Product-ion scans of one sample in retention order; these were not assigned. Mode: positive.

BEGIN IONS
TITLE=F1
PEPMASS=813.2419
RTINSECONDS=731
813.245 100
764.880 91
764.543 57
765.219 38
764.214 37
764.698 20
757.532 12
679.380 12
808.650 12
764.794 11
189.120 11
424.290 11
511.342 11
628.766 11
482.330 10
766.529 10
810.241 10
685.113 9
656.935 9
525.857 9
107.967 9
137.111 9
540.366 9
306.996 8
763.091 8
765.314 8
766.198 8
285.223 8
764.448 8
373.239 8
583.396 8
765.130 8
175.153 8
753.516 8
206.142 8
765.895 8
END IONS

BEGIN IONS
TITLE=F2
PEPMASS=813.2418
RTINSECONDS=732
813.247 100
764.545 49
764.882 26
764.214 24
765.217 17
765.545 10
409.272 9
765.890 9
466.313 8
482.322 8
795.572 8
509.234 6
447.300 6
759.553 6
511.353 6
774.214 6
525.858 5
763.783 5
117.097 5
764.633 5
802.591 5
512.347 5
438.804 5
709.476 5
330.850 5
400.261 5
460.817 5
87.044 5
143.090 5
389.261 5
409.802 5
570.390 5
158.101 5
763.625 5
163.923 5
366.230 5
END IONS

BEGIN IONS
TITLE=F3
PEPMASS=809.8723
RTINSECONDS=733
764.547 100
764.209 69
765.214 38
764.883 36
765.546 21
679.475 13
765.889 12
806.538 12
511.344 10
724.481 8
143.088 8
176.144 8
257.830 8
410.832 8
101.100 7
510.342 7
758.075 7
411.272 7
438.789 7
763.750 7
292.185 7
351.230 7
511.851 7
567.682 7
764.113 7
489.327 7
737.504 7
770.516 7
783.892 7
674.220 7
767.519 7
453.307 6
186.125 6
710.116 6
807.069 6
324.735 6
END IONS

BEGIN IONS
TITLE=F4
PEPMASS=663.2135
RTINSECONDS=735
663.210 100
634.955 9
328.236 8
401.923 7
526.865 7
648.833 7
478.318 7
374.251 7
380.749 7
89.066 6
438.801 6
591.388 6
605.411 6
659.740 6
620.904 6
658.112 6
206.142 6
359.214 6
598.915 6
435.303 6
454.980 6
412.271 6
634.431 6
449.969 6
661.470 6
650.495 6
395.923 6
447.300 6
329.065 6
END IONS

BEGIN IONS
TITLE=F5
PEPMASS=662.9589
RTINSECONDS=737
662.961 100
438.303 18
490.829 17
584.901 17
221.009 13
642.934 12
648.454 12
649.936 11
658.826 11
497.340 11
374.747 11
613.426 11
432.789 10
606.915 10
659.474 10
580.398 10
233.186 10
158.095 10
120.130 10
374.239 10
511.852 9
584.421 9
561.352 9
409.783 9
542.373 9
END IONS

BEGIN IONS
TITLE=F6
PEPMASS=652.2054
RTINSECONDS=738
652.204 100
439.287 12
394.264 11
620.250 11
540.375 10
496.353 10
629.104 10
148.980 10
401.266 10
381.236 9
389.253 9
381.264 9
395.271 9
515.794 9
527.371 9
650.064 9
469.309 9
545.400 9
343.236 9
482.313 8
132.987 8
380.255 8
554.875 8
377.264 8
541.882 8
277.215 8
555.372 8
568.368 8
598.429 8
99.095 8
395.757 8
END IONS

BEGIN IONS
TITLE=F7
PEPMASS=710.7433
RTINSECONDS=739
710.740 100
327.228 22
621.435 19
115.098 17
475.306 17
528.032 15
616.139 15
454.302 14
674.183 14
675.226 14
188.110 13
396.240 13
369.238 13
484.683 12
575.414 12
158.101 12
147.106 12
324.183 12
197.123 12
421.931 12
431.271 12
531.379 12
673.981 12
674.474 12
706.967 12
688.452 12
151.091 12
468.806 12
510.858 12
540.878 12
571.719 12
363.238 11
144.083 11
345.261 11
685.487 11
686.820 11
END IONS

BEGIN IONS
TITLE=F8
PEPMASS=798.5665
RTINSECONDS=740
798.570 100
779.224 11
409.272 10
524.859 10
157.114 9
208.150 9
355.022 8
489.817 8
496.838 8
754.564 8
496.342 8
796.839 8
517.353 7
655.433 7
681.828 7
439.297 7
342.227 7
379.252 7
438.031 7
610.079 7
300.193 7
467.812 7
175.137 7
431.304 7
795.896 7
460.305 7
549.383 7
655.474 7
96.073 6
766.163 6
515.073 6
781.561 6
795.238 6
389.261 6
438.284 6
525.429 6
END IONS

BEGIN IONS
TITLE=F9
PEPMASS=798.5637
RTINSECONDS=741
798.566 100
447.304 15
402.768 11
518.859 10
547.383 9
792.937 8
576.707 8
663.985 7
460.829 6
775.192 6
576.900 6
605.951 6
489.345 6
744.876 6
286.187 6
745.206 6
90.988 5
116.081 5
794.702 5
132.109 5
728.547 5
408.771 5
740.892 5
776.886 5
778.879 5
255.164 5
691.972 5
467.821 5
489.844 5
380.256 5
779.898 5
795.574 5
357.291 5
795.901 5
554.384 5
603.458 5
END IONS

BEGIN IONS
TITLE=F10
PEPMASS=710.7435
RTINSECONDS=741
710.739 100
409.217 24
327.236 17
663.959 17
674.454 17
539.673 16
389.773 16
431.296 16
665.313 16
533.833 16
541.365 16
179.121 15
313.703 15
461.307 15
680.728 15
264.172 15
380.764 15
709.186 15
425.298 14
663.719 14
351.241 14
217.128 14
569.399 14
407.651 14
424.286 14
114.929 14
132.994 14
547.377 14
570.878 14
238.916 13
313.020 13
340.296 13
201.042 13
476.323 13
548.348 13
548.860 13
END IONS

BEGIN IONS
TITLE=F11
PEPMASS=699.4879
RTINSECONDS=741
699.483 100
696.216 44
158.964 33
623.399 28
594.385 23
294.950 23
374.232 22
692.317 22
533.094 22
610.089 22
257.175 22
562.375 22
460.305 21
490.825 21
697.481 21
417.280 21
618.761 20
696.697 20
395.777 20
599.402 20
663.714 20
688.029 19
381.244 18
684.977 18
328.240 18
439.301 18
449.982 18
504.350 18
END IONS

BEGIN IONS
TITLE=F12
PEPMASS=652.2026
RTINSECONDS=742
652.201 100
175.039 7
613.403 7
611.330 6
337.714 6
409.782 6
496.336 6
641.944 5
649.438 5
417.279 5
435.292 5
416.950 5
526.349 5
460.807 4
641.440 4
650.430 4
494.018 4
431.336 4
554.389 4
648.936 4
503.340 4
467.811 4
437.793 4
585.427 4
410.267 4
547.381 4
342.234 4
532.357 4
649.191 4
END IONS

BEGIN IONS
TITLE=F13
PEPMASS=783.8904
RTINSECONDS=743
783.890 100
764.207 20
764.544 10
99.087 9
764.880 9
273.194 7
780.873 6
438.317 6
447.302 6
632.943 6
554.887 5
720.988 5
215.152 5
467.836 5
710.749 5
555.377 5
765.235 5
583.909 4
780.574 4
612.938 4
330.180 4
583.406 4
641.445 4
186.127 4
611.404 4
673.969 4
742.200 4
747.528 4
467.372 4
779.946 4
389.265 4
400.290 4
764.626 4
380.258 4
END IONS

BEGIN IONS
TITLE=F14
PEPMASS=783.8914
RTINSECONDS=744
783.892 100
764.210 15
380.253 11
764.863 10
117.093 9
563.399 9
525.358 8
764.544 7
679.483 6
447.310 6
524.244 6
379.244 5
723.468 5
157.103 5
747.491 5
765.282 5
313.203 5
389.265 4
429.288 4
290.010 4
322.717 4
387.234 4
554.875 4
719.405 4
343.244 4
678.219 4
206.145 4
279.012 4
445.153 4
778.416 4
159.142 4
426.245 4
611.914 4
622.444 4
END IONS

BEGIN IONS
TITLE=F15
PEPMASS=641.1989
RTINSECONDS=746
641.200 100
504.344 21
380.254 17
409.270 17
439.301 17
219.072 17
556.723 16
554.403 16
569.886 16
431.288 16
437.203 16
583.415 16
217.920 15
135.013 15
438.801 15
505.341 15
554.370 15
234.015 15
490.319 15
632.021 15
233.007 15
380.744 15
424.302 15
496.840 15
475.345 15
489.342 15
589.833 15
257.121 14
366.242 14
499.212 14
518.892 14
637.438 14
220.173 14
325.215 14
393.298 14
533.358 14
END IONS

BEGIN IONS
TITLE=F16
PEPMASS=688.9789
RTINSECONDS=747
688.984 100
504.338 15
685.206 14
117.095 13
328.713 13
674.003 12
685.477 11
426.956 11
367.198 11
525.861 10
317.716 10
465.979 10
479.999 10
641.065 10
251.047 10
395.758 10
664.489 10
612.425 10
674.222 10
299.201 10
685.981 10
315.202 9
475.823 9
381.249 9
540.367 9
652.704 9
671.949 9
END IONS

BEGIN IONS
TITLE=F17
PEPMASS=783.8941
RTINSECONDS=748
783.894 100
764.236 4
438.809 4
525.372 4
496.342 3
641.951 3
612.429 3
380.255 3
175.132 3
467.325 3
409.274 3
737.509 3
371.753 3
554.382 3
670.965 2
448.307 2
582.405 2
621.426 2
117.092 2
733.951 2
778.763 2
621.463 2
563.395 2
779.922 2
342.221 2
409.773 2
441.162 2
517.120 2
371.249 2
574.893 2
777.562 2
389.267 2
438.307 2
END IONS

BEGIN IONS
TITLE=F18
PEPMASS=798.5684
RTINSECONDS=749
798.571 100
662.994 7
547.386 5
621.433 5
157.138 5
333.212 5
247.804 5
795.584 5
351.231 5
759.181 5
186.131 5
467.817 4
99.085 4
555.373 4
754.030 4
496.857 4
497.322 4
402.746 4
438.304 4
519.849 4
402.785 4
429.075 4
433.285 4
313.214 4
488.315 4
779.578 4
156.961 4
233.183 4
567.380 4
764.784 4
END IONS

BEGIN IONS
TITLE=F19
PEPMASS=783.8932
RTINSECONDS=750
783.891 100
438.295 6
447.302 5
467.323 4
157.128 4
389.273 4
186.127 3
438.793 3
583.912 3
409.778 3
554.379 3
438.825 2
764.544 2
408.271 2
496.343 2
496.845 2
764.196 2
670.456 2
371.251 2
738.512 2
555.389 2
117.094 2
582.402 2
621.434 2
273.196 2
554.887 2
158.978 2
313.703 2
505.350 2
END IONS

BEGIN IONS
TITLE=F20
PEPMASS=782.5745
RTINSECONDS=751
409.276 100
641.444 77
737.531 73
779.218 73
175.140 68
496.847 67
438.297 66
389.265 65
447.307 57
612.926 52
780.154 50
749.870 49
779.557 48
117.094 47
409.781 47
410.274 46
331.215 46
525.861 45
554.894 45
613.438 45
438.799 43
390.265 42
747.772 42
671.476 42
351.230 39
670.466 38
754.029 38
END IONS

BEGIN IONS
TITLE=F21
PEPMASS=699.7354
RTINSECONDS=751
699.734 100
496.338 15
499.331 12
467.318 12
547.879 11
600.410 11
158.967 10
660.911 9
297.067 9
512.831 9
483.314 8
692.495 8
401.919 8
157.113 8
665.093 8
90.978 8
313.213 8
407.250 8
381.742 8
273.037 7
379.787 7
476.803 7
547.369 7
389.242 7
426.282 7
555.368 7
615.759 7
464.306 7
505.342 7
172.106 7
314.069 7
END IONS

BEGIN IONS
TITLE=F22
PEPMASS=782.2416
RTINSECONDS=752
438.301 100
117.094 61
737.522 57
496.339 57
467.821 56
554.386 54
583.399 46
409.276 46
342.240 42
467.320 42
409.775 41
679.476 40
525.368 40
438.804 37
505.351 36
738.535 36
186.127 35
351.735 35
496.857 34
157.125 34
351.234 32
447.304 32
554.893 31
331.239 28
389.257 28
466.309 28
563.388 27
582.935 26
583.902 26
380.271 24
612.938 24
175.141 23
574.413 23
247.832 22
546.330 22
END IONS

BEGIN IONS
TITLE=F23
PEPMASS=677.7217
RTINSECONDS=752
677.721 100
373.237 14
662.987 14
546.702 14
438.293 13
219.145 13
313.204 12
671.919 12
473.315 12
666.452 12
556.708 12
415.276 12
454.985 12
505.351 12
583.407 11
108.091 11
169.092 11
207.005 11
403.763 11
591.384 11
366.755 10
467.894 10
375.238 10
378.246 10
404.122 10
511.852 10
671.496 10
344.862 10
508.681 10
548.368 10
END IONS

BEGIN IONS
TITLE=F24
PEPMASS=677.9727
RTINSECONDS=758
677.974 100
670.476 15
327.236 13
482.331 12
554.389 11
648.053 11
429.154 11
583.919 11
409.272 11
467.821 10
460.308 10
634.947 10
228.820 9
641.723 9
621.435 9
389.263 8
463.963 8
361.913 8
374.244 8
436.285 8
380.756 8
388.254 7
655.636 7
584.899 7
427.164 7
560.368 7
641.199 7
672.238 7
END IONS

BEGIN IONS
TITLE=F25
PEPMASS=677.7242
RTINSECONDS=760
677.723 100
402.266 13
345.228 8
490.325 8
554.019 7
354.232 7
606.443 7
401.278 7
495.337 6
526.356 6
380.759 6
464.987 6
554.387 6
427.171 6
389.263 6
411.957 6
438.297 6
512.355 6
638.765 6
388.259 6
133.095 6
END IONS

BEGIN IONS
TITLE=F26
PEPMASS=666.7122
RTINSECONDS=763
666.714 100
158.970 17
630.177 16
90.980 15
459.307 15
644.324 15
108.085 13
497.480 13
583.405 13
226.959 13
273.698 13
663.949 13
409.270 12
424.299 12
613.466 12
468.345 12
525.859 12
183.067 12
496.824 12
417.271 11
504.336 11
532.694 11
627.460 11
381.741 11
482.842 11
508.004 11
663.452 11
213.023 11
END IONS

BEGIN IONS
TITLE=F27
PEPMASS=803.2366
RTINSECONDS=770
803.241 100
783.880 15
739.849 12
447.295 11
495.842 11
496.832 11
117.097 11
418.951 11
351.239 10
466.300 10
773.881 10
380.263 10
799.282 10
448.318 10
409.274 9
758.282 9
350.917 9
244.174 9
313.198 9
218.096 9
467.812 9
267.179 8
294.039 8
583.914 8
783.555 8
798.658 8
159.138 8
612.193 8
632.656 8
700.991 8
772.858 8
583.401 8
784.237 8
409.773 8
429.300 7
438.735 7
END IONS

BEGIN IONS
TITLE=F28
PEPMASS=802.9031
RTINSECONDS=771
802.902 100
409.269 20
273.187 14
389.260 14
783.551 14
157.103 12
206.145 12
784.565 12
487.918 12
736.494 11
505.344 11
244.174 11
496.344 10
764.529 10
321.201 10
661.503 10
184.915 10
641.461 10
47.932 10
193.011 10
713.993 10
349.265 10
641.944 10
730.448 9
333.073 9
327.229 9
784.084 9
278.017 9
379.252 9
525.372 9
666.498 9
148.985 9
429.288 9
439.805 9
498.976 9
789.208 9
END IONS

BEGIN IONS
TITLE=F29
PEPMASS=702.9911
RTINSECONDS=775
702.985 100
689.484 28
591.905 25
699.660 24
403.255 22
331.221 21
690.466 20
484.008 20
215.149 19
699.485 19
471.007 19
412.461 19
695.469 18
378.257 18
437.793 18
512.843 18
684.326 18
533.098 18
417.271 17
480.333 17
688.461 17
233.006 17
251.028 17
416.766 16
465.308 16
519.856 16
666.956 16
392.919 16
496.327 16
343.272 15
483.820 15
546.041 15
569.890 15
655.997 15
415.790 15
468.323 15
END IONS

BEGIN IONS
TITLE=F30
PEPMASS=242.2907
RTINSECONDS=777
142.163 100
242.293 58
186.225 50
100.114 26
130.161 18
101.119 16
116.972 16
185.209 13
184.211 13
143.168 12
228.916 12
175.042 12
55.927 11
130.946 11
210.887 9
158.965 8
167.094 8
198.222 8
200.116 8
187.231 7
131.162 6
220.882 6
128.149 5
END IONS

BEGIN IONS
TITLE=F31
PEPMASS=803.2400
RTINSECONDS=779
803.240 100
380.254 8
554.869 8
583.895 7
783.566 7
467.333 7
525.363 7
583.406 6
496.846 6
409.302 5
795.578 5
780.636 5
226.960 5
282.206 5
438.300 5
525.868 5
496.346 4
671.465 4
283.754 4
371.246 4
612.421 4
409.821 4
554.506 4
389.268 4
696.818 4
447.305 4
555.392 4
612.935 4
801.413 4
766.069 4
641.452 4
703.240 4
796.575 4
761.537 4
761.805 4
798.405 4
END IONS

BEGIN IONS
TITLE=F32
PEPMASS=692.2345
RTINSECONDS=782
692.232 100
467.342 24
238.820 19
455.315 18
689.390 18
689.270 18
444.235 16
352.964 16
577.953 16
87.045 16
366.236 16
468.977 16
612.444 16
409.780 15
468.316 15
221.001 15
387.261 15
518.022 15
635.477 15
646.434 15
661.471 15
150.093 15
244.143 15
662.326 15
450.968 14
655.722 14
487.834 14
546.380 14
END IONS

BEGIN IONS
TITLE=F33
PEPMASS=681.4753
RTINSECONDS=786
681.485 100
671.964 52
206.993 46
656.488 44
666.569 35
641.945 34
90.980 33
371.261 33
350.730 32
540.874 32
396.457 31
525.387 31
460.312 30
468.796 30
642.432 30
678.721 30
343.224 30
463.311 30
511.347 29
576.396 28
162.997 28
358.235 27
515.072 27
359.225 27
383.187 27
612.934 27
296.005 26
490.340 26
161.024 26
512.341 26
545.409 26
326.043 25
431.291 25
546.362 25
349.250 25
429.324 25
END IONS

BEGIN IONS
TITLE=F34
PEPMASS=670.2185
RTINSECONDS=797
670.217 100
667.422 52
668.423 30
525.364 21
554.388 20
563.407 20
158.970 18
435.289 17
299.250 17
409.275 17
425.949 17
627.460 16
657.123 16
525.861 16
321.208 15
402.254 15
406.948 15
281.188 15
619.433 15
648.387 15
199.054 15
335.228 15
401.955 15
661.094 15
163.003 14
232.076 14
424.772 14
555.381 14
445.287 14
313.206 14
366.359 14
533.350 14
583.399 13
228.071 13
467.841 13
325.132 12
END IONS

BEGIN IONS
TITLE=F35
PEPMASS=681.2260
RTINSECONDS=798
681.226 100
410.265 24
678.471 16
659.039 14
402.266 14
199.008 13
409.276 13
415.943 13
115.080 12
526.042 12
526.859 12
497.341 12
641.978 12
322.209 12
584.417 12
664.162 12
240.108 12
431.299 12
440.275 12
439.279 11
321.706 11
409.795 11
467.324 11
467.819 11
571.874 11
424.284 11
590.746 11
620.412 11
372.253 11
455.326 11
497.830 11
395.760 11
518.849 10
END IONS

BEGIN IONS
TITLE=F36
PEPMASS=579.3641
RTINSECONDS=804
579.363 100
327.234 14
260.100 11
411.189 11
213.115 11
534.594 10
219.080 10
345.005 10
163.000 9
262.870 9
217.051 9
310.317 9
156.040 9
255.070 9
365.837 9
444.226 9
217.085 8
317.151 8
397.241 8
283.091 8
311.140 8
373.236 8
439.062 8
177.012 8
509.169 8
205.038 8
315.204 8
440.146 8
353.857 8
347.198 7
577.321 7
166.026 7
445.136 7
443.158 7
520.259 7
206.019 7
END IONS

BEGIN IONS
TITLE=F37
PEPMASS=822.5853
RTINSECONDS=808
822.589 100
817.131 16
438.289 16
787.287 15
496.824 15
117.094 15
467.326 13
519.077 13
525.864 13
496.332 13
221.008 13
584.908 13
215.155 13
438.805 13
582.402 12
385.198 12
236.977 12
343.232 12
283.108 11
371.234 11
677.447 11
244.164 11
496.429 11
651.341 11
679.488 11
496.886 11
555.374 11
780.069 11
157.127 11
732.780 11
554.889 10
643.022 10
329.058 10
749.046 10
795.676 10
END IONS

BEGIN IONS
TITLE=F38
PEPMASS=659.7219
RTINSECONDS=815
158.975 100
540.362 93
221.019 81
424.279 76
179.122 75
576.893 72
337.715 70
489.332 70
547.385 70
511.337 67
329.203 66
541.374 66
384.181 65
641.930 65
333.066 62
357.228 62
496.329 62
655.591 62
199.037 61
655.347 61
277.205 60
317.206 60
186.128 59
230.142 59
329.228 59
387.222 59
467.351 59
317.730 58
342.228 57
361.225 57
409.284 57
247.206 56
303.004 56
323.046 56
299.106 55
END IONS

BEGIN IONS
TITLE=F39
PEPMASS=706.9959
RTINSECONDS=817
706.993 100
351.230 36
233.082 33
705.492 26
691.925 24
473.161 21
638.790 21
701.826 20
536.376 20
129.071 19
648.443 19
284.136 19
461.313 19
513.683 19
179.124 19
373.238 18
380.259 18
380.759 18
478.670 18
668.793 18
345.220 18
358.728 18
316.190 17
468.340 17
525.365 17
531.369 17
555.381 17
703.261 17
247.203 17
405.274 17
548.367 17
271.100 17
379.248 17
410.767 17
467.309 17
431.349 16
END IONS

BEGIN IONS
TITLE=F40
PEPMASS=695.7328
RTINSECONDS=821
670.448 100
358.908 76
256.073 74
267.178 69
409.936 68
215.169 67
503.693 67
275.163 65
453.843 63
503.331 63
417.274 61
686.360 61
163.002 60
221.006 60
361.103 60
287.135 58
87.047 57
266.003 57
380.259 57
555.861 57
692.148 57
461.071 56
552.703 56
247.071 56
395.266 56
402.317 56
475.820 56
497.847 56
554.368 56
598.928 56
354.993 55
396.928 55
429.962 55
691.581 55
692.488 53
497.333 52
END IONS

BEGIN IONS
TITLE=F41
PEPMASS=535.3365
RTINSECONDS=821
535.337 100
301.224 25
233.088 16
431.113 16
355.266 13
533.369 13
288.150 11
482.002 11
304.808 11
351.180 11
231.068 11
129.994 10
366.221 10
290.097 10
353.412 10
170.054 10
344.968 10
329.036 10
533.221 10
222.082 10
244.086 9
301.979 9
367.009 9
177.060 9
206.992 9
375.062 9
398.196 9
158.967 9
219.062 9
385.065 9
207.081 9
268.952 9
189.965 8
232.072 8
264.029 8
359.187 8
END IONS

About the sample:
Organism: Mus musculus
MS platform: maXis
Method: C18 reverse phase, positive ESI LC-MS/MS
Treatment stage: Post-treatment
Time: day after treatment: d13
Treatment: 6SL in drinking water
Material: feces
Keywords: Metabolomics
